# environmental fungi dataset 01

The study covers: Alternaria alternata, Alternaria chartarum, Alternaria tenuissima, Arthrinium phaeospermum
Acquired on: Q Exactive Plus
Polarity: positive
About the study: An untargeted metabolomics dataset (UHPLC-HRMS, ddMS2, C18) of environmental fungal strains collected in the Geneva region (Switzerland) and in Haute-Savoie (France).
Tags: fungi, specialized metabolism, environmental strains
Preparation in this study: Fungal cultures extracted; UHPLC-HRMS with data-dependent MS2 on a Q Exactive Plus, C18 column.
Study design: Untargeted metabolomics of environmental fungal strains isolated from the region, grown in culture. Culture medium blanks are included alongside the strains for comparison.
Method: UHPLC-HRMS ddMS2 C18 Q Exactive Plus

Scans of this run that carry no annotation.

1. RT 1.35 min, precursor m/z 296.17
mz	intensity
69.071	0.11
70.066	0.01
70.074	0.05
86.097	1.00
87.100	0.46
91.058	0.01
136.076	0.03
137.079	0.04
182.081	0.04
183.085	0.06
225.043	0.01
226.043	0.06
296.168	0.18

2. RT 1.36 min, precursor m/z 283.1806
mz	intensity
73.048	0.01
75.044	0.01
91.054	0.20
93.055	0.01
105.070	0.01
107.050	0.26
115.054	0.01
117.070	0.15
132.081	0.02
133.065	0.02
134.097	0.06
150.091	0.02
160.112	0.01
175.123	0.01
177.138	0.01
191.119	0.01
240.949	0.01
266.155	0.01
266.998	0.01
268.978	0.06
268.999	0.04
283.180	1.00

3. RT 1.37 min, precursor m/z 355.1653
mz	intensity
103.055	0.03
123.044	0.18
131.049	0.05
132.081	0.04
144.081	0.03
146.060	0.06
148.076	0.04
149.060	0.03
160.076	0.07
162.092	0.02
164.070	0.06
172.076	0.03
176.071	0.20
178.086	0.21
180.102	0.02
190.086	0.22
192.102	0.14
204.102	0.02
231.113	0.04
232.121	0.03
312.124	0.04
355.165	1.00

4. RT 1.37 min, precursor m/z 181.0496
mz	intensity
65.039	0.03
79.055	0.06
81.071	0.04
91.055	0.18
95.050	0.03
107.050	0.61
109.065	0.04
111.044	0.21
111.969	0.09
116.986	0.01
119.049	0.29
129.979	0.05
135.044	0.36
137.060	0.09
138.986	0.01
139.039	0.47
139.964	0.03
157.974	0.03
163.039	1.00
181.049	0.03

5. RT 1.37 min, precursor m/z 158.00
mz	intensity
78.998	0.14
97.008	0.47
106.992	0.26
111.024	0.01
111.969	0.01
116.986	0.01
121.008	0.02
125.003	1.00
139.018	0.05
148.019	0.01
152.998	0.01
158.003	0.03

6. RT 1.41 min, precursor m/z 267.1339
mz	intensity
56.050	0.01
70.066	0.03
72.045	0.06
74.061	0.17
84.081	0.02
86.061	0.10
91.055	0.13
102.970	0.01
114.055	0.18
119.049	0.09
120.081	0.09
127.094	0.01
136.062	0.14
137.060	1.00
154.086	0.72
166.086	0.08
169.076	0.01
186.094	0.02
221.128	0.02
225.123	0.05
261.947	0.02
267.134	0.08

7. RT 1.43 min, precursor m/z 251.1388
mz	intensity
56.050	0.01
70.066	0.06
83.061	0.03
86.097	0.03
105.070	0.09
107.050	0.26
116.071	0.02
133.065	0.48
138.053	0.03
150.091	0.04
154.084	0.01
191.118	1.00
192.102	0.42
209.128	0.16
233.129	0.17
251.138	0.30

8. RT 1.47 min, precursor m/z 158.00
mz	intensity
78.998	0.14
97.008	0.48
98.976	0.01
102.092	0.01
106.992	0.28
111.023	0.01
111.969	0.01
125.003	1.00
139.018	0.05
148.018	0.01
158.003	0.02

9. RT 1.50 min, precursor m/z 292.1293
mz	intensity
60.045	0.31
70.029	0.03
70.066	0.03
84.081	0.01
85.040	0.06
115.051	0.12
118.065	0.13
130.065	0.13
132.081	0.17
143.074	0.01
144.081	0.14
146.060	0.59
159.092	0.12
170.060	0.08
183.092	0.01
187.087	0.06
188.071	1.00
205.097	0.77
245.093	0.05
246.124	0.21
274.117	0.07
292.129	0.69

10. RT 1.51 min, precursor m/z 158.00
mz	intensity
78.998	0.15
97.008	0.52
102.092	0.01
106.992	0.26
111.024	0.01
121.008	0.01
125.003	1.00
139.018	0.04
148.019	0.02
158.003	0.02

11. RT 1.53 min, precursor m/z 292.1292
mz	intensity
60.045	0.26
70.029	0.06
70.066	0.08
85.040	0.03
86.097	0.02
115.050	0.11
118.065	0.09
130.065	0.12
132.081	0.14
136.061	0.02
142.065	0.02
144.081	0.10
146.060	0.50
159.092	0.12
170.060	0.05
187.086	0.02
188.071	1.00
205.097	0.79
245.092	0.03
246.124	0.15
274.119	0.07
292.129	0.79

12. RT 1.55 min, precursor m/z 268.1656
mz	intensity
70.066	0.23
84.081	0.18
112.076	0.03
125.071	0.30
126.092	0.04
136.062	0.03
153.066	0.01
154.074	0.06
181.134	0.05
191.118	0.02
209.129	0.86
226.155	0.35
250.155	0.03
268.166	1.00
